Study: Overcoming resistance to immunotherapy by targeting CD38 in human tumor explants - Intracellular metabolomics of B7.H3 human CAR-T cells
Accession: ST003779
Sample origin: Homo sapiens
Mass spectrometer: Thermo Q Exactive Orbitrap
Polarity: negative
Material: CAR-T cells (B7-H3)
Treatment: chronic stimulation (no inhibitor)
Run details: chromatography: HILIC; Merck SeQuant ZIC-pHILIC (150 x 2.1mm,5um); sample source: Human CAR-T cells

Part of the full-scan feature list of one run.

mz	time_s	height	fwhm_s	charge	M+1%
112.985	146	1.6e6	9	-	-
237.051	147	1.0e7	25	-	-
253.046	147	2.3e6	23	1	14
199.007	147	2.1e6	14	1	9
91.022	150	5.8e6	5	-	-
149.001	151	1.6e6	12	1	4
116.907	151	1.5e6	12	-	-
118.904	152	1.4e6	8	-	-
171.012	156	4.4e6	15	1	9
94.980	157	1.9e7	16	-	-
91.022	157	1.5e7	7	1	3
123.056	157	1.6e6	48	1	7
107.036	158	3.4e6	9	-	-
132.056	158	1.8e6	7	-	-
94.980	167	1.9e7	12	-	-
129.019	167	1.6e6	22	-	-
181.061	168	1.9e6	30	1	9
94.980	169	1.9e7	13	-	-
144.030	171	1.5e6	20	-	-
211.072	172	2.5e6	14	1	10
139.007	172	2.2e6	13	1	3
128.035	174	2.2e6	10	1	6
106.041	175	4.9e6	5	1	5
132.056	175	2.4e6	5	-	-
101.061	175	1.6e6	20	1	6
145.052	175	1.4e6	6	-	-
100.040	176	3.8e6	9	1	4
227.019	181	3.0e6	14	1	10
121.029	187	1.2e7	15	1	7
353.049	190	6.9e6	15	1	21
209.056	190	2.3e6	37	-	-
259.045	194	5.7e6	15	1	10
83.014	195	1.8e6	9	1	5
111.008	196	1.3e7	9	1	5
166.998	202	1.4e6	14	1	8
166.054	208	2.0e6	190	-	-
193.061	209	2.7e6	25	1	11
183.066	210	4.0e6	12	1	10
132.056	211	2.1e6	7	-	-
137.035	218	1.4e6	23	-	-
211.072	224	4.0e6	16	1	11
229.035	225	4.7e6	23	1	10
145.014	225	1.9e6	31	1	7
129.019	227	2.4e7	12	1	6
111.008	227	3.7e6	12	1	6
101.024	227	3.3e6	12	1	4
94.980	229	2.0e7	6	-	-
94.980	232	2.2e7	16	-	-
99.008	232	2.7e6	13	1	4
169.061	243	2.0e6	30	1	9
127.003	244	2.3e6	15	1	6
227.067	244	1.9e6	27	1	11
153.067	247	3.5e7	31	-	-
121.040	247	9.8e6	16	1	7
124.059	247	3.5e6	16	1	3
245.030	247	2.0e6	20	-	-
229.082	247	1.4e6	39	-	-
230.066	249	1.6e6	16	1	10
123.056	252	4.9e7	34	1	7
255.062	252	1.9e7	34	1	11
511.131	252	1.2e7	28	1	21
183.077	252	4.7e6	35	1	9
154.070	252	2.7e6	31	1	3
111.008	253	2.9e6	9	1	7
128.035	254	2.2e6	9	-	-
133.040	254	1.4e6	35	1	8
94.980	256	2.2e7	23	-	-
132.056	258	2.0e6	5	-	-
135.056	260	1.1e7	34	1	7
154.998	260	2.1e6	18	1	7
75.009	261	2.1e6	21	-	-
178.051	261	1.8e6	22	-	-
141.067	265	2.4e6	19	1	7
394.964	266	2.2e6	31	1	16
94.980	268	2.0e7	3	-	-
73.029	268	2.3e6	5	-	-
94.980	271	2.1e7	6	-	-
87.008	271	1.4e6	25	-	-
543.109	273	7.9e6	16	1	25
106.041	274	4.5e6	6	-	-
73.029	274	3.9e6	6	1	4
172.958	274	2.9e6	5	-	-
132.056	274	2.1e6	5	-	-
232.924	274	2.0e6	5	-	-
145.052	274	1.5e6	5	-	-
287.040	277	1.8e7	24	1	12
73.029	277	4.1e6	20	-	-
151.003	277	1.9e6	21	1	9
243.050	279	5.9e6	22	1	12
227.019	279	2.4e6	22	1	11
175.024	280	2.6e7	21	1	6
115.003	280	2.5e6	23	-	-
509.077	281	4.0e6	21	1	21
110.975	281	4.0e6	15	-	-
399.023	281	3.3e6	14	1	14
477.051	281	1.8e6	22	1	20
309.022	281	1.3e6	19	1	12
169.014	281	1.3e6	24	1	9
129.019	282	8.2e6	20	1	5
94.980	284	2.1e7	5	-	-
174.099	294	2.2e7	16	-	-
164.071	294	3.9e6	16	1	10
173.095	294	1.8e6	16	-	-
106.041	306	3.4e6	5	-	-
132.056	306	1.5e6	5	-	-
146.046	310	3.5e6	58	1	6
91.040	316	3.1e6	13	1	4
94.980	318	2.0e7	22	-	-
229.082	318	4.1e6	34	1	9
200.056	318	2.9e6	16	-	-
166.054	318	2.0e6	24	-	-
110.024	322	1.4e6	55	-	-
171.077	323	5.7e6	14	1	7
303.052	325	9.6e6	9	1	10
251.003	325	3.9e6	13	1	4
359.062	325	2.5e6	35	-	-
302.056	325	2.4e6	9	-	-
302.068	325	2.2e6	13	1	12
147.030	326	2.2e7	14	1	6
328.980	327	1.5e6	15	1	12
259.045	329	2.9e6	44	-	-
137.104	330	1.5e7	16	-	-
130.087	330	9.8e6	16	1	7
94.980	341	1.6e7	5	-	-
166.054	345	1.8e6	22	-	-
245.030	350	2.3e6	43	-	-
305.051	352	9.5e6	56	1	13
137.104	359	1.1e7	19	-	-
130.087	359	6.2e6	19	-	-
267.073	360	2.6e6	19	1	10
89.024	376	4.1e6	74	-	-
191.019	376	3.7e6	41	-	-
145.014	376	3.2e6	47	-	-
337.041	376	1.9e6	34	1	13
364.052	376	1.9e6	32	1	13
229.082	376	1.6e6	42	-	-
142.998	379	1.6e6	20	1	5
172.025	379	1.4e6	40	1	6
154.057	380	3.1e6	19	-	-
233.030	380	1.6e6	42	-	-
201.088	380	1.4e6	14	1	9
365.036	420	2.7e6	39	1	14
141.017	420	2.6e6	29	1	4
171.077	425	6.5e6	9	1	7
243.062	425	1.6e6	10	1	13
128.035	426	4.5e7	8	1	6
323.061	426	3.1e6	9	1	11
173.009	427	3.7e7	18	1	7
153.067	427	7.3e6	8	1	8
111.008	427	3.4e6	19	1	6
150.067	427	2.7e6	8	1	10
152.083	427	2.6e6	8	1	9
146.046	427	1.8e6	7	-	-
147.030	428	2.5e7	7	1	5
87.009	428	5.7e6	7	1	3
165.067	428	3.5e6	8	1	9
231.050	428	2.7e6	12	1	9
119.035	428	2.5e6	8	1	5
291.035	428	2.5e6	12	1	11
201.040	428	1.9e6	8	1	8
89.024	428	1.8e6	13	-	-
135.056	428	1.8e6	8	1	6
246.061	428	1.6e6	7	1	12
109.040	428	1.5e6	8	-	-
187.024	429	3.7e6	7	1	8
101.024	429	2.8e6	12	-	-
335.061	429	2.3e6	14	1	13
142.014	429	1.6e6	10	-	-
286.056	429	1.5e6	9	-	-
139.999	429	1.4e6	8	-	-
172.025	430	6.7e6	9	1	6
277.056	430	2.4e6	10	1	12
383.046	430	1.4e6	9	1	15
142.998	430	1.4e6	14	-	-
122.085	432	9.3e6	10	-	-
159.010	432	3.4e6	6	-	-
116.071	432	3.1e6	10	1	7
200.020	433	1.4e7	10	1	8
75.009	433	6.3e6	8	-	-
275.040	433	3.3e6	14	1	12
175.024	433	2.6e6	10	1	7
189.040	433	1.6e6	9	1	6
229.082	434	3.0e6	12	1	11
249.061	434	1.6e6	41	-	-
161.009	436	2.0e6	10	1	6
304.067	436	1.4e6	10	1	14
94.980	437	1.2e7	8	-	-
233.030	440	1.4e7	10	1	9
273.072	440	3.5e6	20	1	12
166.054	440	1.6e6	79	-	-
115.003	441	1.1e7	9	1	4
181.025	441	4.7e6	14	1	7
86.025	441	1.3e6	14	-	-
120.070	442	5.8e6	14	-	-
114.056	442	3.6e6	14	1	6
191.019	443	1.5e7	14	1	6
129.019	443	9.9e6	13	1	5
294.993	444	2.9e6	13	1	8
372.970	446	3.0e6	14	1	13
183.077	448	3.2e6	13	1	9
201.088	448	1.8e6	23	1	10
94.980	449	1.6e7	12	-	-
255.062	449	1.4e7	13	1	11
305.051	449	8.3e6	15	1	12
153.067	449	4.4e6	12	1	8
245.077	450	2.3e6	15	1	9
215.019	452	2.6e6	13	1	8
259.045	454	1.5e6	52	-	-
261.061	456	2.8e7	20	1	11
171.030	456	4.9e6	21	-	-
443.012	456	1.4e6	20	1	19
190.093	457	1.3e7	12	-	-
105.019	457	1.1e7	5	-	-
217.035	457	2.8e6	14	-	-
180.066	457	2.8e6	13	1	9
172.957	457	2.0e6	74	-	-
365.035	457	1.8e6	20	1	13
375.074	461	5.7e6	12	1	15
119.035	461	1.6e6	20	-	-
374.077	461	1.4e6	12	-	-
94.980	462	1.7e7	17	-	-
105.019	462	1.6e7	6	1	4
219.031	462	9.3e6	8	1	6
218.035	462	2.1e6	8	-	-
233.047	462	1.9e6	8	1	9
208.993	462	1.8e6	12	-	-
142.014	462	1.4e6	22	-	-
214.035	463	4.7e6	15	1	8
286.970	463	1.6e6	12	-	-
469.100	471	3.2e6	15	1	20
233.030	471	2.3e6	14	1	9
330.046	471	1.5e6	23	-	-
187.024	472	2.5e6	13	1	7
381.078	474	1.4e6	23	1	16
190.035	477	1.8e7	28	1	7
130.014	477	1.4e7	29	1	5
272.088	478	5.8e6	17	1	11
127.003	483	6.2e7	15	1	5
170.993	483	4.7e7	15	1	7
153.067	483	1.8e6	9	-	-
183.077	483	1.3e6	17	1	9
327.046	484	4.9e6	10	1	14
403.060	485	1.8e6	27	-	-
255.062	485	1.6e6	13	1	11
94.980	486	1.8e7	9	-	-
409.025	486	1.4e6	22	1	15
293.051	486	1.4e6	23	1	13
202.035	490	3.6e6	22	-	-
362.053	491	1.7e6	12	1	18
344.975	492	1.7e6	13	1	14
94.980	494	1.8e7	8	-	-
362.986	494	1.6e6	13	1	15
345.026	497	2.5e6	12	1	14
363.037	497	2.3e6	12	1	14
373.069	497	1.9e6	7	1	10
201.051	498	7.3e6	9	1	8
335.042	500	1.0e8	21	1	12
334.046	500	2.5e7	21	-	-
291.052	500	1.9e6	13	1	9
136.033	501	3.2e6	3	-	-
337.057	502	4.5e7	12	1	10
94.980	502	2.1e7	17	-	-
336.061	502	1.1e7	13	-	-
245.042	502	3.2e6	10	-	-
339.073	503	8.0e6	9	1	13
329.072	503	2.0e6	12	1	15
76.970	503	1.5e6	79	-	-
165.040	505	1.5e8	10	1	6
163.024	505	1.5e8	18	1	6
103.003	505	3.3e7	9	1	3
308.066	505	1.4e7	9	-	-
349.038	505	3.0e6	14	-	-
338.076	505	2.2e6	8	-	-
351.054	505	1.7e6	10	-	-
309.063	506	5.5e7	10	1	10
327.056	506	4.2e6	18	-	-
96.970	506	3.2e6	5	-	-
321.043	506	2.4e6	13	-	-
75.009	506	2.1e6	14	-	-
135.030	507	3.1e8	10	1	5
279.052	507	1.5e8	12	1	9
278.056	507	3.8e7	12	-	-
341.018	507	2.2e6	8	1	11
313.023	507	1.5e6	8	-	-
299.061	508	1.8e6	12	-	-
239.003	509	4.0e6	16	-	-
197.807	509	2.2e6	9	-	-
135.024	509	2.1e6	12	-	-
132.867	509	1.9e6	15	-	-
195.810	509	1.8e6	7	-	-
135.025	509	1.8e6	7	-	-
269.013	509	1.5e6	21	-	-
98.967	510	4.4e6	6	-	-
307.047	512	1.6e8	15	1	10
306.051	512	4.1e7	15	-	-
263.057	512	6.8e6	13	1	10
115.003	512	3.2e6	5	-	-
262.061	512	1.8e6	10	-	-
386.089	512	1.6e6	6	-	-
202.035	513	5.5e6	10	1	6
242.066	513	5.2e6	9	1	15
185.009	513	1.9e6	7	-	-
189.040	513	1.5e6	10	-	-
173.009	514	2.1e7	10	1	7
133.014	514	2.3e6	15	-	-
281.050	514	1.9e6	7	-	-
309.045	515	5.8e6	8	1	12
317.031	515	2.8e6	9	1	22
334.058	515	2.3e6	8	-	-
344.975	515	1.5e6	16	-	-
323.042	515	1.4e6	8	-	-
200.020	515	1.3e6	8	-	-
266.998	516	4.8e6	13	-	-
289.037	516	2.5e6	8	-	-
145.019	517	6.5e6	12	-	-
362.053	517	3.7e6	8	1	13
291.035	517	3.6e6	7	1	12
145.022	517	3.5e6	12	-	-
71.014	517	3.1e6	17	-	-
351.037	517	2.0e6	9	-	-
245.077	517	1.7e6	10	-	-
145.059	517	1.3e6	6	-	-
115.003	518	3.4e7	12	1	4
214.996	518	1.5e7	12	1	5
180.990	518	1.4e7	10	1	7
87.008	518	6.7e6	12	-	-
144.006	518	5.7e6	12	-	-
145.014	520	1.1e9	12	1	6
161.009	520	9.8e6	22	1	5
99.009	520	3.7e6	21	1	8
196.985	520	3.1e6	12	-	-
320.062	520	3.0e6	13	-	-
294.009	520	2.7e6	13	-	-
261.072	520	2.0e6	15	-	-
337.040	520	2.0e6	8	-	-
117.019	520	1.7e6	28	-	-
98.967	521	9.2e6	10	-	-
92.928	521	6.6e6	15	-	-
94.925	521	5.2e6	14	-	-
363.037	521	3.4e6	22	1	18
222.991	521	3.0e6	14	-	-
217.082	521	1.4e6	14	-	-
189.051	522	6.8e6	14	-	-
390.048	522	1.7e6	13	-	-
190.035	523	6.5e7	13	1	6
88.040	523	4.7e6	14	-	-
88.004	523	4.5e6	15	-	-
160.025	523	3.9e6	15	-	-
129.019	525	4.9e7	10	1	5
96.970	525	2.9e7	21	-	-
98.967	525	1.1e7	9	-	-
198.954	525	3.5e6	10	-	-
85.029	525	2.9e6	9	-	-
391.032	525	2.3e6	12	-	-
286.911	525	2.2e6	9	-	-
191.019	526	2.3e7	13	1	7
208.934	526	9.4e6	8	-	-
210.931	526	4.0e6	9	-	-
118.051	526	3.5e6	9	-	-
199.049	526	3.3e6	12	-	-
232.924	526	1.8e6	9	-	-
252.941	526	1.6e6	10	-	-
312.908	526	1.4e6	10	1	26
215.032	528	2.8e7	9	1	7
163.073	528	9.4e6	11	-	-
219.050	528	5.9e6	21	1	11
123.061	528	5.1e6	8	-	-
105.019	528	2.9e6	18	-	-
330.918	528	2.3e6	18	1	22
154.062	528	2.1e6	9	-	-
294.993	528	1.9e6	9	-	-
308.098	528	1.6e6	7	-	-
226.012	528	1.5e6	17	-	-
134.046	528	1.5e6	9	-	-
285.025	528	1.5e6	13	-	-
291.083	528	1.4e6	8	-	-
174.040	529	1.4e7	8	1	6
87.009	529	7.2e6	10	-	-
142.998	529	5.2e6	21	1	5
201.051	529	3.1e6	8	1	8
323.061	529	2.7e6	10	1	15
379.068	529	1.9e6	8	1	17
111.008	529	1.7e6	10	-	-
187.024	529	1.7e6	14	-	-
291.072	529	1.6e6	7	-	-
305.051	529	1.5e6	9	-	-
231.062	530	1.8e7	8	1	10
226.996	530	1.7e7	8	1	7
175.024	530	1.4e6	8	-	-
242.079	531	1.7e7	9	1	7
292.072	531	1.7e7	9	1	9
217.035	531	3.4e6	9	1	9
235.045	531	1.7e6	11	-	-
170.093	532	1.5e6	15	-	-
337.105	533	3.6e6	5	1	11
353.089	533	3.0e6	6	1	13
197.807	533	2.8e6	7	-	-
195.810	533	2.2e6	7	-	-
439.148	533	1.7e6	15	1	22
199.804	533	1.4e6	7	-	-
